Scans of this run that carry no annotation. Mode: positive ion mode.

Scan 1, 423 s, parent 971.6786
mz,intensity
508.374,999
509.379,260
506.346,171
510.353,143
464.310,124
508.276,92
507.335,70
488.312,69
365.295,62
104.111,48
465.310,40
292.302,36
511.339,31
310.301,28
489.316,28
567.821,26
367.313,26
530.358,25

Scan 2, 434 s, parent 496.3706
mz,intensity
353.304,999
452.365,356
184.076,322
127.035,280
185.097,227
393.287,154
394.302,154
322.312,150
354.313,143
125.004,129
181.083,115
452.417,105
251.091,97
240.101,88
332.210,87
384.199,85
305.692,83
494.340,79

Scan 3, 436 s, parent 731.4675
mz,intensity
184.075,999
382.268,839
339.287,789
268.228,574
337.273,446
467.356,333
87.060,278
340.288,223
338.277,149
392.289,148
121.103,142
200.139,125
495.359,124
383.268,123
589.563,119
240.229,113
450.330,98
496.360,98

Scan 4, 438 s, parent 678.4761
mz,intensity
184.074,999
133.088,184
247.204,151
380.240,133
185.072,126
289.253,120
204.086,119
248.209,119
365.144,111
193.079,108
214.138,104
319.236,98
268.299,88
153.056,87
134.088,85
267.122,85
495.352,84
323.177,78

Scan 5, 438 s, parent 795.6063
mz,intensity
184.074,999
606.552,316
607.552,171
185.078,105
605.550,85
340.294,54
655.565,50
795.615,43
266.251,42
608.546,40
186.074,32
652.536,32
354.278,30
609.570,29
477.761,28
155.010,27
383.172,27
354.317,26

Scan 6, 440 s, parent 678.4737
mz,intensity
184.074,999
264.269,112
133.088,109
612.957,95
321.130,93
177.110,84
656.901,82
407.261,81
184.184,80
237.078,79
381.249,79
335.261,76
461.268,75
179.035,74
95.091,69
314.281,69
451.273,69
185.078,67

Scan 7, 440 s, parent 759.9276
mz,intensity
184.074,999
577.516,156
274.091,77
292.100,71
578.522,61
757.579,54
366.139,53
138.059,53
264.272,51
185.079,50
339.284,45
615.555,43
617.580,43
605.542,37
616.561,37
420.326,33
520.497,33
756.552,32

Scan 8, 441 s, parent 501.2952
mz,intensity
461.261,999
341.303,150
443.245,79
462.274,78
495.242,65
477.228,60
120.966,45
146.001,42
195.007,41
381.298,37
361.271,28
496.237,20
478.240,20

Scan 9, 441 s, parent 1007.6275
mz,intensity
482.320,999
483.325,271
341.306,249
524.371,243
464.312,235
526.293,184
342.307,110
525.372,74
484.325,58
421.268,54
527.289,41
465.312,37
508.301,34
198.052,29

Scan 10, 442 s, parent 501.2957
mz,intensity
461.262,999
443.251,189
341.303,166
462.268,85
495.235,57
477.232,56
164.010,45
381.300,31
195.002,29
176.991,26
363.285,25
131.089,23
364.961,22
432.209,20

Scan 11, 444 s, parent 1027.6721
mz,intensity
546.352,999
547.354,220
524.363,161
520.515,78
548.297,77
548.349,76
487.280,60
550.385,60
443.244,48
525.371,45
504.296,43
512.070,38
404.972,37
470.748,36
511.270,34
702.583,34
1024.615,32
546.185,31

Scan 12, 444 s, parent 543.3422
mz,intensity
487.278,999
104.110,306
184.073,125
488.280,93
543.342,86
341.306,72
291.225,72
506.360,41
146.985,25
403.223,25
86.103,25
477.219,23
469.278,23
524.370,22
478.235,21
203.179,21
221.162,20
487.462,20

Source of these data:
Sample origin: Homo sapiens
Instrument: maXis
Sample: method: Bruker maXis Impact II, C18 reversed-phase LC-MS/MS; clinical group: cystic fibrosis; extract: ethyl acetate and methanol; material: sputum
Dataset: Longitudinal CF Sputum Samples
